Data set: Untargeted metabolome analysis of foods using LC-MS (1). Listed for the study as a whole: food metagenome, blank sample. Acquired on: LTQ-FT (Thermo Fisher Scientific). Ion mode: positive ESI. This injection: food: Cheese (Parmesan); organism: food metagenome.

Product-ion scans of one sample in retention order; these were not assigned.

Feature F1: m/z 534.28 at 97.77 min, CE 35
489.16:100 369.10:13 293.05:8 383.13:5 515.73:5 517.00:3 367.23:2 398.48:2 490.43:1 262.72:1 462.35:1 317.55:1 264.94:1

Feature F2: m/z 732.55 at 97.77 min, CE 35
715.28:100 611.31:35 309.08:5 547.50:5 451.40:3 396.90:3 609.17:3 696.78:2 671.18:2 507.34:2 265.02:2 329.34:1 388.88:1 221.00:1 495.69:1 277.11:1

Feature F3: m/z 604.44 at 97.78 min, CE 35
587.22:100 489.19:66 305.32:7 447.05:6 368.92:5 343.27:4 499.35:3 308.82:3 191.02:3 270.05:2 349.36:2 367.42:2 479.34:2 573.32:2 450.47:2 455.41:2 484.97:2 220.96:1 480.46:1 494.89:1 588.09:1 572.47:1 515.42:1 235.23:1 376.48:1 481.25:1 192.24:1 293.10:1 383.19:1

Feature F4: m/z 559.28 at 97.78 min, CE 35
489.18:100 541.47:11 369.04:9 540.50:8 493.24:8 177.22:7 383.05:6 205.04:5 372.33:5 359.42:4 473.54:4 491.47:4 430.34:4 543.42:4 232.15:4 248.79:4 490.39:3 324.52:3 453.71:3 452.17:3 181.82:3 225.01:3 343.03:3 175.12:2 524.18:2 325.31:2 341.15:2 441.57:2 304.28:2 303.20:2 302.38:2 497.22:2

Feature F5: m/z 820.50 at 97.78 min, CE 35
803.30:100 804.29:73 699.33:57 700.25:45 595.40:11 478.31:6 451.25:6 697.44:6 419.39:5 655.38:5 329.46:5 477.18:5 534.30:4 596.48:4 731.20:4 508.41:4 774.99:4 506.05:4 682.43:3 357.74:3 314.82:3 407.36:3 611.08:3 527.73:3 745.61:3 445.37:3 539.82:2 353.39:2 330.41:2 459.10:2 574.75:2 446.53:2 523.79:2 610.21:2 533.43:2 656.79:2

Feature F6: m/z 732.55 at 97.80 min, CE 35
715.34:100 611.23:41 610.57:6 477.03:4 301.21:4 342.24:3 507.35:3 325.35:3 547.31:3 671.50:3 528.71:3 433.51:2 627.44:2 280.38:2 415.21:2 713.55:2 583.56:2 375.56:2 686.23:1 489.03:1 459.25:1 309.32:1 463.46:1 567.29:1 609.87:1 705.81:1

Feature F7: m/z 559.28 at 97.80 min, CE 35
489.08:100 541.28:7 369.09:5 490.11:4 492.61:3 447.06:3 465.40:3 504.62:2 540.35:2 247.32:2 459.44:2 421.32:2 427.34:2 453.74:2 238.98:2 200.41:2 416.97:2 520.84:2 212.17:1 224.44:1 515.87:1 474.60:1 193.18:1

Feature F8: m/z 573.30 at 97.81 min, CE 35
490.22:100 407.35:25 543.49:19 491.26:17 483.58:11 425.28:10 556.61:10 443.02:9 355.42:9 403.15:9 263.20:8 460.39:7 447.23:6 291.33:5 384.56:5 489.61:5 176.88:5 213.12:4 369.38:3 208.84:3 439.54:3 336.61:3 201.09:3 526.78:2 520.23:2 525.19:2 442.09:2

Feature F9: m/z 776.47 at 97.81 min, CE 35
760.34:100 656.32:85 655.28:27 759.23:27 660.35:9 733.21:9 662.42:7 716.38:7 419.40:5 478.27:5 414.78:4 533.34:4 330.57:4 522.26:4 672.24:4 265.07:4 278.31:3 567.07:3 256.92:3 551.72:3 251.09:2

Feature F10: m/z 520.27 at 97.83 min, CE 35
489.25:100 369.08:10 383.14:9 502.33:4 293.19:3 209.26:3 249.13:2

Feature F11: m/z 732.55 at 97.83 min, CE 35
715.36:100 611.21:67 507.32:7 267.13:3 485.03:2 313.27:2 271.30:2 604.42:2 257.22:2 353.31:2 477.21:2 355.12:1 407.65:1 441.30:1 547.45:1 697.58:1 401.16:1 265.34:1 671.30:1 590.94:1

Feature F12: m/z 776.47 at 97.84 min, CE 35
760.48:100 759.45:69 656.26:43 655.31:32 522.04:9 654.11:6 298.85:6 551.36:5 445.42:5 330.42:4 611.06:4 520.33:4 705.87:3 374.17:3 612.14:3 552.52:3 270.13:3 252.29:3 670.80:2 329.35:2 327.18:2 524.24:2 489.34:2 418.22:2 656.86:2 733.99:2 373.40:2 397.66:2 416.89:2 550.22:2 440.91:2 251.19:2 476.81:2 507.31:2 254.28:2 776.77:1
